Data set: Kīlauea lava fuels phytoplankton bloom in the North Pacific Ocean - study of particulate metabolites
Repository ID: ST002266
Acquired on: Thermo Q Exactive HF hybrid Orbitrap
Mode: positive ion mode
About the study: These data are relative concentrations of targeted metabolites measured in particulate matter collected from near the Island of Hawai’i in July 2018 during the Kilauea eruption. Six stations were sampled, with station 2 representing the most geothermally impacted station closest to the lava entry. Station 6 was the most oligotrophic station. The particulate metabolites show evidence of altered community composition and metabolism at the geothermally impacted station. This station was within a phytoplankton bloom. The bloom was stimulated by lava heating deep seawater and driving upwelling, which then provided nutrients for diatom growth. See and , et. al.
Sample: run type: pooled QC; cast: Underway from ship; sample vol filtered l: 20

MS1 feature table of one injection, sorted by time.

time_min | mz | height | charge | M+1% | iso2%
0.72 | 408.781 | 3.3e5 | - | - | -
0.72 | 702.490 | 3.4e5 | - | - | -
0.72 | 426.677 | 3.3e5 | - | - | -
0.72 | 504.630 | 3.0e5 | - | - | -
0.72 | 700.493 | 3.0e5 | - | - | -
0.72 | 130.050 | 2.7e5 | - | - | -
0.72 | 129.023 | 2.6e5 | - | - | -
0.72 | 250.840 | 2.2e5 | - | - | -
0.73 | 340.794 | 8.3e5 | - | - | -
0.73 | 584.576 | 5.5e5 | - | - | -
0.73 | 456.711 | 5.4e5 | - | - | -
0.73 | 398.752 | 5.4e5 | - | - | -
0.73 | 148.097 | 4.7e5 | - | - | -
0.73 | 396.755 | 4.6e5 | - | - | -
0.73 | 166.064 | 4.3e5 | - | - | -
0.73 | 530.611 | 3.5e5 | - | - | -
0.73 | 424.680 | 3.5e5 | - | - | -
0.73 | 119.084 | 3.4e5 | - | - | -
0.73 | 368.719 | 3.2e5 | - | - | -
0.73 | 472.653 | 3.2e5 | - | - | -
0.73 | 252.837 | 3.2e5 | - | - | -
0.73 | 644.532 | 3.1e5 | - | - | -
0.73 | 544.617 | 3.0e5 | - | - | -
0.73 | 231.875 | 2.9e5 | - | - | -
0.73 | 252.801 | 2.8e5 | - | - | -
0.73 | 293.786 | 2.5e5 | - | - | -
0.73 | 152.033 | 2.0e5 | - | - | -
0.74 | 173.092 | 6.0e5 | - | - | -
0.74 | 159.936 | 4.2e5 | - | - | -
0.74 | 277.850 | 3.9e5 | - | - | -
0.74 | 366.722 | 3.8e5 | - | - | -
0.74 | 192.881 | 3.8e5 | - | - | -
0.74 | 310.760 | 3.6e5 | - | - | -
0.74 | 458.708 | 3.5e5 | - | - | -
0.74 | 484.636 | 3.5e5 | - | - | -
0.74 | 192.845 | 3.4e5 | - | - | -
0.74 | 704.487 | 3.3e5 | - | - | -
0.74 | 189.123 | 3.2e5 | - | - | -
0.74 | 642.534 | 3.1e5 | - | - | -
0.74 | 342.791 | 3.0e5 | - | - | -
0.74 | 588.570 | 3.0e5 | - | - | -
0.74 | 270.964 | 2.9e5 | - | - | -
0.74 | 516.666 | 2.9e5 | - | - | -
0.74 | 167.054 | 2.7e5 | - | - | -
0.74 | 346.888 | 2.6e5 | - | - | -
0.74 | 291.831 | 2.5e5 | - | - | -
0.74 | 356.735 | 2.5e5 | - | - | -
0.74 | 93.022 | 2.4e5 | - | - | -
0.74 | 414.694 | 2.4e5 | - | - | -
0.74 | 114.078 | 2.4e5 | - | - | -
0.74 | 522.623 | 2.3e5 | - | - | -
0.74 | 238.821 | 2.1e5 | - | - | -
0.74 | 207.170 | 2.1e5 | - | - | -
0.74 | 254.834 | 1.9e5 | - | - | -
0.74 | 288.851 | 1.9e5 | - | - | -
0.74 | 452.777 | 1.8e5 | - | - | -
0.74 | 235.827 | 1.8e5 | - | - | -
0.74 | 640.538 | 1.8e5 | - | - | -
0.74 | 338.797 | 7.3e5 | - | - | -
0.74 | 278.901 | 6.0e5 | - | - | -
0.74 | 336.860 | 4.7e5 | - | - | -
0.74 | 138.974 | 4.6e5 | - | - | -
0.74 | 267.095 | 4.4e5 | - | - | -
0.74 | 406.705 | 4.2e5 | - | - | -
0.74 | 306.766 | 4.1e5 | - | - | -
0.74 | 586.573 | 3.9e5 | - | - | -
0.74 | 194.878 | 3.9e5 | - | - | -
0.74 | 174.113 | 3.9e5 | - | - | -
0.74 | 190.848 | 3.7e5 | - | - | -
0.74 | 514.669 | 3.5e5 | - | - | -
0.74 | 125.130 | 3.0e5 | - | - | -
0.74 | 486.633 | 2.9e5 | - | - | -
0.74 | 192.123 | 2.9e5 | - | - | -
0.74 | 231.971 | 2.8e5 | - | - | -
0.74 | 444.745 | 2.6e5 | - | - | -
0.74 | 464.664 | 2.6e5 | - | - | -
0.74 | 351.744 | 2.4e5 | - | - | -
0.74 | 338.778 | 2.3e5 | - | - | -
0.74 | 646.529 | 2.2e5 | - | - | -
0.74 | 398.734 | 2.2e5 | - | - | -
0.74 | 238.853 | 2.2e5 | - | - | -
0.74 | 248.953 | 2.0e5 | - | - | -
0.75 | 224.876 | 6.6e5 | - | - | -
0.75 | 333.129 | 4.2e5 | - | - | -
0.75 | 130.086 | 3.9e5 | - | - | -
0.75 | 454.714 | 3.2e5 | - | - | -
0.75 | 582.579 | 3.0e5 | - | - | -
0.75 | 544.591 | 3.0e5 | - | - | -
0.75 | 219.891 | 2.9e5 | - | - | -
0.75 | 542.594 | 2.7e5 | - | - | -
0.75 | 364.725 | 2.4e5 | - | - | -
0.75 | 540.597 | 2.4e5 | - | - | -
0.75 | 396.737 | 2.3e5 | - | - | -
0.75 | 353.741 | 2.2e5 | - | - | -
0.75 | 386.787 | 2.2e5 | - | - | -
0.75 | 502.704 | 2.1e5 | - | - | -
0.75 | 340.775 | 2.1e5 | - | - | -
0.75 | 210.856 | 2.0e5 | - | - | -
0.75 | 154.036 | 1.7e5 | - | - | -
0.75 | 428.675 | 1.7e5 | - | - | -
0.75 | 514.651 | 1.6e5 | - | - | -
0.75 | 111.081 | 1.5e5 | - | - | -
0.75 | 187.108 | 6.4e5 | - | - | -
0.75 | 139.143 | 6.3e5 | - | - | -
0.75 | 191.074 | 4.6e5 | - | - | -
0.75 | 394.818 | 3.7e5 | - | - | -
0.75 | 177.946 | 3.3e5 | - | - | -
0.75 | 400.749 | 2.9e5 | - | - | -
0.75 | 233.872 | 2.9e5 | - | - | -
0.75 | 396.815 | 2.8e5 | - | - | -
0.75 | 482.639 | 2.6e5 | - | - | -
0.75 | 185.092 | 2.5e5 | - | - | -
0.75 | 328.749 | 2.2e5 | - | - | -
0.75 | 196.004 | 2.1e5 | - | - | -
0.75 | 103.051 | 2.0e5 | - | - | -
0.75 | 115.076 | 1.8e5 | - | - | -
0.75 | 139.112 | 1.7e5 | - | - | -
0.75 | 296.882 | 1.6e5 | - | - | -
0.76 | 149.063 | 5.8e5 | - | - | -
0.76 | 223.064 | 4.4e5 | - | - | -
0.76 | 180.894 | 4.2e5 | - | - | -
0.76 | 158.104 | 3.4e5 | - | - | -
0.76 | 124.087 | 3.2e5 | - | - | -
0.76 | 94.006 | 2.7e5 | - | - | -
0.76 | 270.869 | 2.6e5 | - | - | -
0.76 | 137.998 | 2.5e5 | - | - | -
0.76 | 208.859 | 1.9e5 | - | - | -
0.76 | 129.091 | 1.9e5 | - | - | -
0.76 | 102.092 | 6.1e5 | - | - | -
0.76 | 236.998 | 5.9e5 | - | - | -
0.76 | 268.872 | 5.8e5 | - | - | -
0.76 | 158.081 | 5.3e5 | - | - | -
0.76 | 160.018 | 3.7e5 | - | - | -
0.76 | 195.077 | 2.2e5 | - | - | -
0.76 | 384.789 | 1.9e5 | - | - | -
0.76 | 313.814 | 1.7e5 | - | - | -
0.76 | 328.828 | 1.7e5 | - | - | -
0.76 | 186.028 | 1.3e5 | - | - | -
0.77 | 348.071 | 7.9e5 | - | - | -
0.77 | 454.978 | 6.0e5 | - | - | -
0.77 | 229.043 | 5.1e5 | - | - | -
0.77 | 370.053 | 5.1e5 | - | - | -
0.77 | 291.105 | 5.0e5 | - | - | -
0.77 | 290.061 | 4.3e5 | - | - | -
0.77 | 173.916 | 3.9e5 | - | - | -
0.77 | 260.936 | 3.5e5 | - | - | -
0.77 | 392.035 | 3.2e5 | - | - | -
0.77 | 273.095 | 3.0e5 | - | - | -
0.77 | 296.047 | 2.8e5 | - | - | -
0.77 | 512.937 | 2.7e5 | - | - | -
0.77 | 262.933 | 2.7e5 | - | - | -
0.77 | 127.074 | 2.5e5 | - | - | -
0.77 | 247.949 | 2.4e5 | - | - | -
0.77 | 421.031 | 2.4e5 | - | - | -
0.77 | 99.980 | 2.3e5 | - | - | -
0.77 | 294.885 | 2.1e5 | - | - | -
0.77 | 237.031 | 2.1e5 | - | - | -
0.77 | 311.817 | 1.8e5 | - | - | -
0.77 | 272.962 | 1.8e5 | - | - | -
0.77 | 188.128 | 1.7e5 | - | - | -
0.77 | 330.746 | 1.6e5 | - | - | -
0.77 | 432.984 | 1.6e5 | - | - | -
0.77 | 514.934 | 1.6e5 | - | - | -
0.77 | 169.965 | 1.3e5 | - | - | -
0.77 | 167.074 | 8.6e5 | - | - | -
0.77 | 246.955 | 6.0e5 | - | - | -
0.77 | 94.547 | 4.7e5 | - | - | -
0.77 | 118.123 | 4.4e5 | - | - | -
0.77 | 119.988 | 3.7e5 | - | - | -
0.78 | 183.034 | 3.3e5 | - | - | -
0.78 | 160.037 | 2.6e5 | - | - | -
0.78 | 145.108 | 2.3e5 | - | - | -
0.78 | 108.045 | 1.5e5 | - | - | -
0.78 | 101.053 | 1.4e5 | - | - | -
0.78 | 163.012 | 1.3e5 | - | - | -
0.78 | 133.968 | 1.3e5 | - | - | -
0.78 | 122.060 | 3.3e5 | - | - | -
0.78 | 213.036 | 3.2e5 | - | - | -
0.78 | 156.102 | 2.2e5 | - | - | -
0.78 | 183.036 | 1.8e5 | - | - | -
0.79 | 186.113 | 6.0e5 | - | - | -
0.79 | 391.033 | 4.5e5 | - | - | -
0.79 | 326.831 | 2.8e5 | - | - | -
0.79 | 165.070 | 1.8e5 | - | - | -
0.79 | 284.832 | 1.3e5 | - | - | -
0.79 | 145.001 | 1.2e5 | - | - | -
0.79 | 193.021 | 1.1e5 | - | - | -
0.79 | 141.066 | 7.8e5 | - | - | -
0.79 | 182.067 | 4.4e5 | - | - | -
0.79 | 413.015 | 2.3e5 | - | - | -
0.79 | 265.131 | 2.3e5 | - | - | -
0.79 | 139.123 | 1.4e5 | - | - | -
0.80 | 94.066 | 5.4e5 | - | - | -
0.80 | 369.051 | 5.0e5 | - | - | -
0.80 | 96.045 | 1.3e5 | - | - | -
0.80 | 113.096 | 1.2e5 | - | - | -
0.80 | 284.850 | 2.0e5 | - | - | -
0.80 | 297.933 | 1.2e5 | - | - | -
0.80 | 185.942 | 1.0e5 | - | - | -
0.80 | 120.023 | 9.9e4 | - | - | -
